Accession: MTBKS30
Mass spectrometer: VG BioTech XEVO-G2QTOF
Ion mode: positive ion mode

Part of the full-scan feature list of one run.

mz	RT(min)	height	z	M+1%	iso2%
110.021	5.64	4.8e2	-	-	-
1289.840	5.65	9.6e2	-	-	-
1289.487	5.65	4.9e2	-	-	-
646.278	5.65	6.0e2	-	-	-
590.252	5.65	4.9e2	-	-	-
607.157	5.65	3.6e2	-	-	-
449.106	5.65	3.4e2	-	-	-
1290.154	5.66	6.5e2	-	-	-
139.112	5.66	4.6e2	-	-	-
1289.801	5.66	3.7e2	-	-	-
1290.832	5.66	3.9e2	-	-	-
967.627	5.66	3.7e2	2	69	-
647.270	5.66	4.1e2	-	-	-
1289.505	5.67	4.9e2	-	-	-
163.037	5.67	3.8e2	-	-	-
646.268	5.67	8.8e2	-	-	-
646.271	5.67	1.0e3	-	-	-
186.956	5.68	4.4e2	-	-	-
1289.829	5.68	4.4e2	-	-	-
492.175	5.69	7.8e2	-	-	-
459.162	5.69	3.6e2	-	-	-
463.177	5.70	7.4e2	-	-	-
311.574	5.70	4.3e2	-	-	-
550.219	5.70	3.7e2	-	-	-
312.572	5.70	5.2e2	-	-	-
565.155	5.70	8.9e2	-	-	-
465.190	5.70	3.8e2	-	-	-
464.181	5.70	3.6e2	-	-	-
618.309	5.71	7.5e2	1	34	-
512.198	5.71	4.2e2	1	30	-
493.179	5.71	4.5e2	-	-	-
333.086	5.71	6.5e2	1	36	-
638.321	5.71	6.5e2	-	-	-
492.166	5.71	6.1e2	-	-	-
110.020	5.71	5.2e2	-	-	-
493.186	5.71	5.1e2	-	-	-
300.653	5.72	3.9e2	-	-	-
595.186	5.72	8.0e2	-	-	-
492.183	5.72	4.2e2	-	-	-
279.649	5.72	3.7e2	-	-	-
130.966	5.74	3.5e2	-	-	-
158.003	5.75	4.4e2	-	-	-
158.961	5.75	1.0e3	-	-	-
511.208	5.75	4.7e2	-	-	-
595.173	5.75	3.5e2	-	-	-
511.189	5.76	6.6e2	-	-	-
112.018	5.76	6.6e2	-	-	-
606.234	5.76	5.6e2	-	-	-
690.239	5.77	5.1e2	-	-	-
504.212	5.77	8.4e2	1	31	-
395.332	5.77	5.8e2	-	-	-
139.111	5.77	3.5e2	-	-	-
599.198	5.77	7.7e2	-	-	-
606.247	5.77	5.1e2	-	-	-
599.220	5.79	5.0e2	-	-	-
527.207	5.79	3.8e2	-	-	-
130.966	5.79	3.9e2	-	-	-
579.198	5.79	3.7e2	-	-	-
614.222	5.79	3.5e2	-	-	-
431.222	5.79	9.8e2	-	-	-
449.232	5.79	8.3e2	-	-	-
432.226	5.80	3.5e2	-	-	-
169.977	5.80	3.5e2	-	-	-
625.159	5.80	3.9e2	-	-	-
153.127	5.81	3.6e2	-	-	-
503.202	5.82	5.4e2	-	-	-
512.189	5.82	3.8e2	-	-	-
674.222	5.82	4.4e2	-	-	-
531.217	5.82	6.0e2	-	-	-
163.039	5.82	4.4e2	-	-	-
612.171	5.82	6.2e2	1	32	-
503.210	5.83	5.9e2	-	-	-
675.235	5.83	4.8e2	1	38	-
632.291	5.83	3.6e2	-	-	-
612.164	5.83	7.2e2	-	-	-
431.217	5.83	6.6e2	-	-	-
547.206	5.83	5.3e2	-	-	-
745.138	5.83	3.5e2	1	50	-
612.153	5.83	4.4e2	-	-	-
613.166	5.84	3.8e2	-	-	-
648.290	5.84	7.2e2	-	-	-
1022.377	5.84	6.9e2	-	-	-
1039.413	5.85	8.6e2	-	-	-
651.204	5.85	8.2e2	-	-	-
459.170	5.85	6.6e2	-	-	-
431.229	5.85	3.6e2	-	-	-
503.218	5.85	4.7e2	-	-	-
613.270	5.85	4.1e2	-	-	-
1217.350	5.85	8.5e2	-	-	-
1022.399	5.85	7.9e2	-	-	-
581.207	5.85	4.3e2	-	-	-
570.237	5.85	3.6e2	-	-	-
612.264	5.85	8.0e2	-	-	-
449.232	5.86	3.6e2	-	-	-
1040.399	5.86	8.4e2	-	-	-
591.152	5.86	6.9e2	-	-	-
563.200	5.86	1.0e3	-	-	-
493.184	5.86	5.8e2	-	-	-
493.174	5.86	3.7e2	-	-	-
749.114	5.86	3.5e2	-	-	-
493.198	5.86	3.5e2	-	-	-
513.203	5.87	8.4e2	-	-	-
652.188	5.87	5.2e2	-	-	-
1040.426	5.87	3.6e2	-	-	-
501.208	5.87	3.8e2	-	-	-
597.211	5.87	4.8e2	-	-	-
552.222	5.87	3.8e2	-	-	-
613.268	5.87	3.4e2	-	-	-
1141.358	5.87	4.2e2	-	-	-
527.194	5.88	7.9e2	-	-	-
465.200	5.88	3.5e2	-	-	-
1219.298	5.88	5.2e2	1	24	-
531.210	5.89	1.0e3	-	-	-
1219.333	5.89	6.7e2	-	-	-
747.138	5.89	8.3e2	-	-	-
1040.388	5.89	7.6e2	-	-	-
1039.417	5.89	4.9e2	-	-	-
749.142	5.89	4.2e2	-	-	-
509.179	5.89	6.6e2	-	-	-
509.189	5.89	4.0e2	-	-	-
1121.332	5.90	4.5e2	-	-	-
591.146	5.90	4.5e2	-	-	-
528.215	5.90	3.6e2	-	-	-
493.184	5.90	5.8e2	1	30	-
652.194	5.90	4.1e2	-	-	-
749.128	5.90	5.7e2	-	-	-
163.037	5.90	4.1e2	-	-	-
1022.362	5.90	3.5e2	-	-	-
748.136	5.91	3.9e2	-	-	-
632.290	5.91	4.0e2	1	41	-
1140.389	5.91	6.2e2	-	-	-
509.172	5.91	3.7e2	-	-	-
927.457	5.91	3.5e2	-	-	-
651.211	5.92	6.4e2	-	-	-
745.134	5.92	4.3e2	-	-	-
1040.416	5.92	3.5e2	-	-	-
690.216	5.92	4.0e2	-	-	-
530.207	5.92	9.7e2	-	-	-
909.428	5.93	5.9e2	-	-	-
632.286	5.93	4.1e2	-	-	-
1120.341	5.93	6.7e2	-	-	-
747.130	5.93	6.2e2	-	-	-
892.435	5.93	5.1e2	1	27	-
1119.393	5.93	4.2e2	-	-	-
749.127	5.94	3.9e2	-	-	-
661.396	5.94	9.4e2	1	33	-
910.455	5.94	9.2e2	-	-	-
927.465	5.94	5.7e2	1	54	-
612.167	5.94	7.9e2	-	-	-
537.212	5.94	3.5e2	-	-	-
910.432	5.94	6.4e2	1	70	-
485.214	5.94	6.0e2	-	-	-
377.316	5.94	3.6e2	-	-	-
632.297	5.95	3.6e2	-	-	-
153.129	5.95	3.5e2	-	-	-
626.378	5.95	3.5e2	-	-	-
891.437	5.95	9.6e2	1	50	-
747.144	5.95	5.7e2	-	-	-
1119.336	5.95	3.5e2	-	-	-
163.037	5.95	6.4e2	1	19	-
910.448	5.96	8.8e2	-	-	-
927.455	5.96	6.9e2	-	-	-
565.205	5.96	5.0e2	1	33	-
650.185	5.96	7.3e2	-	-	-
747.121	5.96	5.2e2	-	-	-
485.216	5.96	4.7e2	-	-	-
891.421	5.96	6.0e2	-	-	-
163.040	5.97	5.0e2	-	-	-
565.193	5.97	4.9e2	-	-	-
537.217	5.97	4.5e2	1	45	-
892.439	5.97	3.6e2	-	-	-
650.198	5.97	7.2e2	-	-	-
600.302	5.97	4.1e2	-	-	-
643.371	5.97	6.9e2	-	-	-
747.134	5.98	3.6e2	-	-	-
545.186	5.98	4.4e2	-	-	-
611.173	5.98	9.6e2	-	-	-
565.202	5.99	7.1e2	-	-	-
662.259	6.00	5.5e2	-	-	-
565.194	6.00	5.3e2	-	-	-
565.210	6.01	4.2e2	-	-	-
163.039	6.01	4.3e2	-	-	-
573.248	6.01	3.9e2	-	-	-
550.202	6.02	4.9e2	-	-	-
1017.362	6.02	4.1e2	-	-	-
1070.389	6.02	4.3e2	1	96	-
158.002	6.02	4.1e2	-	-	-
526.211	6.02	3.8e2	-	-	-
570.231	6.03	4.0e2	-	-	-
611.258	6.03	3.5e2	-	-	-
1018.356	6.03	3.5e2	-	-	-
128.950	6.03	4.1e2	-	-	-
1071.406	6.04	6.0e2	-	-	-
1017.353	6.04	4.3e2	-	-	-
302.569	6.04	3.6e2	2	49	-
324.080	6.04	4.6e2	-	-	-
610.161	6.04	3.6e2	-	-	-
526.209	6.04	3.9e2	-	-	-
1091.320	6.05	4.0e2	-	-	-
566.154	6.05	6.3e2	-	-	-
211.133	6.05	5.0e2	-	-	-
493.173	6.05	4.6e2	-	-	-
303.569	6.05	6.2e2	-	-	-
570.234	6.05	3.7e2	-	-	-
169.977	6.05	3.6e2	-	-	-
303.565	6.06	3.8e2	-	-	-
610.168	6.07	4.8e2	-	-	-
511.201	6.08	3.5e2	-	-	-
545.215	6.08	3.6e2	-	-	-
622.208	6.09	4.0e2	-	-	-
624.207	6.09	3.5e2	-	-	-
483.210	6.09	4.1e2	-	-	-
139.988	6.09	3.5e2	-	-	-
609.178	6.09	5.7e2	-	-	-
110.020	6.10	4.6e2	-	-	-
622.196	6.10	4.5e2	-	-	-
130.965	6.10	3.6e2	-	-	-
563.198	6.11	5.2e2	-	-	-
609.164	6.12	7.0e2	-	-	-
509.194	6.12	3.9e2	-	-	-
158.961	6.13	1.0e3	-	-	-
509.191	6.13	3.9e2	-	-	-
509.187	6.16	4.5e2	-	-	-
158.003	6.16	4.7e2	-	-	-
634.300	6.16	5.2e2	-	-	-
623.199	6.17	4.2e2	-	-	-
634.311	6.17	3.7e2	-	-	-
467.251	6.18	3.6e2	-	-	-
128.950	6.18	3.6e2	-	-	-
511.205	6.19	8.5e2	-	-	-
169.978	6.20	3.6e2	-	-	-
493.183	6.20	4.0e2	-	-	-
546.235	6.22	5.2e2	-	-	-
163.039	6.22	4.3e2	-	-	-
639.179	6.22	4.5e2	-	-	-
541.204	6.22	4.1e2	1	44	-
512.190	6.23	3.7e2	-	-	-
153.127	6.23	4.2e2	-	-	-
184.988	6.23	3.8e2	-	-	-
163.038	6.26	4.6e2	-	-	-
675.246	6.27	4.5e2	-	-	-
675.219	6.27	3.5e2	-	-	-
186.957	6.28	3.6e2	-	-	-
708.385	6.29	6.3e2	-	-	-
169.976	6.29	3.9e2	-	-	-
423.300	6.29	4.1e2	-	-	-
674.216	6.30	5.2e2	-	-	-
708.352	6.31	9.5e2	-	-	-
423.293	6.32	5.8e2	-	-	-
570.235	6.32	5.0e2	-	-	-
158.002	6.33	3.9e2	-	-	-
1070.400	6.33	9.3e2	-	-	-
303.567	6.33	7.1e2	-	-	-
526.203	6.34	4.0e2	-	-	-
566.158	6.34	4.0e2	-	-	-
707.341	6.34	4.0e2	-	-	-
1091.313	6.34	4.9e2	-	-	-
219.174	6.34	3.7e2	-	-	-
572.239	6.35	7.1e2	-	-	-
1071.407	6.35	6.1e2	-	-	-
186.951	6.35	3.5e2	-	-	-
572.248	6.35	8.7e2	1	28	-
1091.339	6.35	4.2e2	-	-	-
1071.391	6.35	4.2e2	-	-	-
566.150	6.35	4.2e2	-	-	-
1071.426	6.36	4.2e2	-	-	-
511.181	6.37	5.2e2	-	-	-
511.195	6.38	7.2e2	-	-	-
565.139	6.39	4.4e2	-	-	-
128.950	6.39	4.4e2	-	-	-
572.252	6.39	4.1e2	1	28	-
184.986	6.39	4.2e2	-	-	-
90.509	6.40	3.4e2	-	-	-
153.127	6.41	4.9e2	-	-	-
565.207	6.42	5.4e2	-	-	-
594.242	6.42	3.7e2	-	-	-
594.253	6.43	5.9e2	1	57	-
158.002	6.44	4.4e2	-	-	-
163.036	6.44	3.5e2	-	-	-
594.247	6.44	6.2e2	-	-	-
634.296	6.44	3.6e2	-	-	-
130.966	6.44	3.7e2	-	-	-
674.225	6.45	8.8e2	-	-	-
710.366	6.46	4.6e2	-	-	-
674.220	6.46	6.5e2	-	-	-
710.388	6.46	7.6e2	-	-	-
425.297	6.46	5.2e2	1	39	-
537.242	6.47	3.5e2	-	-	-
425.308	6.47	9.5e2	-	-	-
158.004	6.47	4.1e2	-	-	-
590.214	6.47	9.0e2	-	-	-
691.374	6.47	7.9e2	-	-	-
407.294	6.47	7.8e2	1	40	-
710.378	6.47	6.9e2	1	35	-
443.314	6.48	7.7e2	1	36	-
536.240	6.48	9.2e2	-	-	-
517.230	6.48	3.5e2	-	-	-
554.244	6.48	6.9e2	-	-	-
443.306	6.48	4.2e2	-	-	-
443.321	6.49	5.8e2	-	-	-
591.222	6.49	3.4e2	-	-	-
163.038	6.49	4.8e2	-	-	-
153.128	6.50	4.0e2	-	-	-
691.363	6.50	4.7e2	-	-	-
407.299	6.50	4.2e2	-	-	-
425.302	6.50	4.1e2	-	-	-
590.221	6.52	4.5e2	-	-	-
535.228	6.52	4.0e2	-	-	-
171.140	6.52	3.7e2	-	-	-
565.217	6.54	6.8e2	1	34	-
184.986	6.54	4.1e2	-	-	-
163.038	6.56	4.0e2	-	-	-
153.126	6.56	3.9e2	-	-	-
565.219	6.57	3.5e2	-	-	-
110.020	6.57	4.1e2	-	-	-
158.002	6.58	4.0e2	-	-	-
528.234	6.59	4.4e2	-	-	-
158.961	6.60	9.9e2	-	-	-
333.591	6.61	5.2e2	-	-	-
496.194	6.61	3.7e2	-	-	-
158.004	6.61	3.8e2	-	-	-
565.148	6.62	8.7e2	-	-	-
1037.368	6.62	5.0e2	-	-	-
324.091	6.62	4.0e2	-	-	-
1038.395	6.62	3.7e2	-	-	-
158.964	6.62	3.6e2	-	-	-
544.215	6.62	6.0e2	-	-	-
1021.380	6.62	5.7e2	-	-	-
316.106	6.62	4.6e2	-	-	-
568.207	6.62	4.2e2	-	-	-
163.038	6.62	4.0e2	-	-	-
551.166	6.62	3.7e2	-	-	-
333.586	6.62	8.0e2	-	-	-
326.085	6.62	5.5e2	-	-	-
556.252	6.62	5.5e2	1	33	-
304.575	6.62	4.7e2	-	-	-
1021.400	6.62	4.5e2	-	-	-
1037.397	6.63	4.9e2	-	-	-
510.186	6.63	8.6e2	-	-	-
475.177	6.63	5.0e2	-	-	-
512.214	6.63	4.1e2	-	-	-
332.087	6.63	5.0e2	-	-	-
333.581	6.63	4.4e2	-	-	-
1053.366	6.63	3.7e2	1	64	-
1053.388	6.63	3.5e2	-	-	-
303.583	6.63	3.5e2	-	-	-
325.087	6.64	9.8e2	2	46	-
334.084	6.64	7.9e2	-	-	-
568.220	6.64	6.4e2	-	-	-
491.169	6.64	4.7e2	-	-	-
1022.391	6.64	4.0e2	-	-	-
544.220	6.64	9.2e2	1	30	-
530.188	6.64	6.2e2	-	-	-
325.083	6.64	7.0e2	-	-	-
1038.381	6.64	6.5e2	-	-	-
326.089	6.64	4.4e2	-	-	-
332.092	6.64	4.0e2	-	-	-
324.094	6.64	3.7e2	-	-	-
1038.411	6.64	3.5e2	-	-	-
512.194	6.65	8.6e2	-	-	-
163.043	6.65	3.5e2	-	-	-
450.199	6.65	3.9e2	-	-	-
304.571	6.65	4.2e2	-	-	-
449.192	6.65	6.7e2	-	-	-
110.019	6.66	3.7e2	-	-	-
333.588	6.66	4.9e2	-	-	-
184.985	6.66	3.9e2	-	-	-
502.280	6.67	4.2e2	-	-	-
111.519	6.67	4.1e2	-	-	-
139.987	6.67	4.0e2	-	-	-
511.205	6.68	6.1e2	1	40	-
468.251	6.68	5.5e2	-	-	-
184.986	6.68	3.9e2	-	-	-
139.990	6.68	3.6e2	-	-	-
494.181	6.70	5.3e2	-	-	-
130.006	6.70	3.5e2	-	-	-
139.987	6.72	4.5e2	-	-	-
158.002	6.72	4.0e2	-	-	-
493.179	6.72	7.4e2	-	-	-
528.185	6.73	3.7e2	-	-	-
163.039	6.73	4.5e2	-	-	-
527.180	6.74	5.5e2	-	-	-
495.196	6.74	4.4e2	-	-	-
579.182	6.74	4.4e2	-	-	-
158.002	6.74	4.2e2	-	-	-
558.252	6.75	3.9e2	-	-	-
527.180	6.75	5.3e2	-	-	-
184.985	6.75	5.2e2	-	-	-
110.019	6.75	4.1e2	-	-	-
586.286	6.75	3.6e2	-	-	-
523.221	6.76	3.6e2	-	-	-
111.520	6.78	3.8e2	-	-	-
509.182	6.79	6.0e2	-	-	-
163.039	6.79	3.6e2	-	-	-
509.174	6.80	4.0e2	1	42	-
565.216	6.81	4.0e2	-	-	-
90.506	6.81	3.5e2	-	-	-
527.188	6.82	3.7e2	-	-	-
184.985	6.82	4.5e2	-	-	-
110.019	6.82	4.1e2	-	-	-
